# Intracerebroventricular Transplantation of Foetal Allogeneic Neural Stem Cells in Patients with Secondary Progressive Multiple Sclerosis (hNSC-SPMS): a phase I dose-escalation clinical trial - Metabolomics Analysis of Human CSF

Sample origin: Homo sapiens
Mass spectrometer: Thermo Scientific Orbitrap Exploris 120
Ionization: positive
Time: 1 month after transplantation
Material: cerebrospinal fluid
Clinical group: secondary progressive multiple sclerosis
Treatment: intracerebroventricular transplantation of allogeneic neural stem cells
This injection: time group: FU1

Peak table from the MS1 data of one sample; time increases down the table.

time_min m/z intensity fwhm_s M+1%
0.91 256.0303 5.9e4 1 -
0.91 107.0399 4.8e4 3 -
0.91 284.1340 4.7e4 2 -
0.91 113.0599 4.6e4 32 -
0.91 172.0454 4.3e4 2 -
0.91 276.9868 4.0e4 1 -
0.91 88.5033 3.8e4 16 -
0.92 74.0964 5.4e5 12 -
0.92 84.0445 5.2e5 52 -
0.92 74.0600 5.2e5 1 -
0.92 121.0649 3.9e5 56 -
0.92 113.0347 2.3e5 1 -
0.92 355.0699 1.3e5 67 -
0.92 275.1238 1.1e5 1 -
0.92 245.0768 1.0e5 1 -
0.92 330.1629 9.9e4 68 -
0.92 341.2687 8.0e4 60 -
0.92 99.0443 7.6e4 57 -
0.92 272.0200 6.3e4 1 -
0.92 76.0393 6.0e4 5 -
0.92 190.0822 5.6e4 1 -
0.92 365.1935 5.3e4 7 -
0.92 162.9674 5.2e4 15 -
0.92 330.9986 5.2e4 1 -
0.92 85.0285 4.4e4 14 -
0.92 173.0808 4.0e4 9 -
0.92 179.0131 3.7e4 2 -
0.92 261.0581 3.0e5 4 7
0.92 136.0758 2.0e5 1 -
0.92 184.0580 1.6e5 1 -
0.92 116.0708 1.3e5 4 -
0.92 126.0551 9.7e4 67 -
0.92 353.2663 9.3e4 12 -
0.92 268.1041 8.4e4 1 -
0.92 318.9986 7.6e4 1 -
0.92 123.0442 7.0e4 1 -
0.92 87.0442 5.9e4 20 -
0.92 133.5148 5.4e4 2 -
0.92 133.0496 5.0e4 29 -
0.92 83.0856 4.4e4 57 -
0.92 429.0887 3.9e4 32 -
0.93 223.0636 7.0e5 68 8
0.93 162.0761 2.0e5 2 -
0.93 154.0475 1.1e5 2 -
0.93 132.0657 1.1e5 3 -
0.93 171.1128 1.0e5 2 -
0.93 595.1374 6.7e4 61 -
0.93 86.0602 6.7e4 4 -
0.93 140.9958 5.2e4 15 -
0.93 229.0319 5.1e4 4 -
0.93 99.0138 1.1e5 4 -
0.93 447.1002 3.7e4 58 -
0.93 181.0529 3.8e5 3 -
0.94 190.9875 2.5e5 8 -
0.94 170.9816 1.3e5 8 -
0.94 90.0083 5.4e4 2 -
0.94 327.0800 4.1e5 5 13
0.94 332.2877 3.3e5 68 -
0.94 389.1119 1.4e5 67 -
0.94 142.9665 1.2e5 8 -
0.94 191.0550 9.0e4 4 -
0.94 537.1498 6.4e4 66 -
0.94 269.0881 4.9e4 3 -
0.94 349.0620 4.5e4 3 -
0.94 84.0557 4.1e4 4 -
0.94 256.2352 3.9e4 54 -
0.95 148.0604 1.5e5 5 -
0.95 213.0370 5.5e4 4 -
0.95 372.1003 4.0e5 67 -
0.95 126.9717 1.8e5 7 -
0.95 448.2906 1.2e5 11 28
0.96 214.0035 9.9e4 8 -
0.96 83.0388 5.1e4 8 -
0.96 186.0086 4.6e4 7 -
0.96 111.0555 3.9e4 9 -
0.97 173.9775 5.7e4 7 -
0.98 173.9803 8.7e4 8 -
0.98 90.0085 7.2e4 3 -
0.99 485.8120 7.9e4 55 -
0.99 359.3157 3.1e5 62 -
0.99 120.0809 3.0e5 3 8
0.99 341.3050 1.0e5 66 -
0.99 225.0429 3.9e4 58 -
1.00 465.1271 1.7e5 57 -
1.01 87.0999 4.6e4 6 -
1.02 99.0139 1.3e5 5 -
1.02 374.0975 5.9e4 45 -
1.02 90.0085 7.5e4 2 -
1.02 155.0028 5.6e4 6 -
1.03 98.0138 2.1e5 67 -
1.03 360.3190 7.9e4 55 -
1.04 224.0632 1.2e5 68 -
1.04 90.0084 7.9e4 3 -
1.04 120.5257 4.2e4 15 -
1.05 244.9981 1.7e5 8 -
1.05 99.0139 1.6e5 3 -
1.05 225.0604 7.8e4 67 -
1.05 110.5219 4.8e4 9 -
1.05 116.9621 4.8e4 54 -
1.06 253.2162 1.2e5 68 -
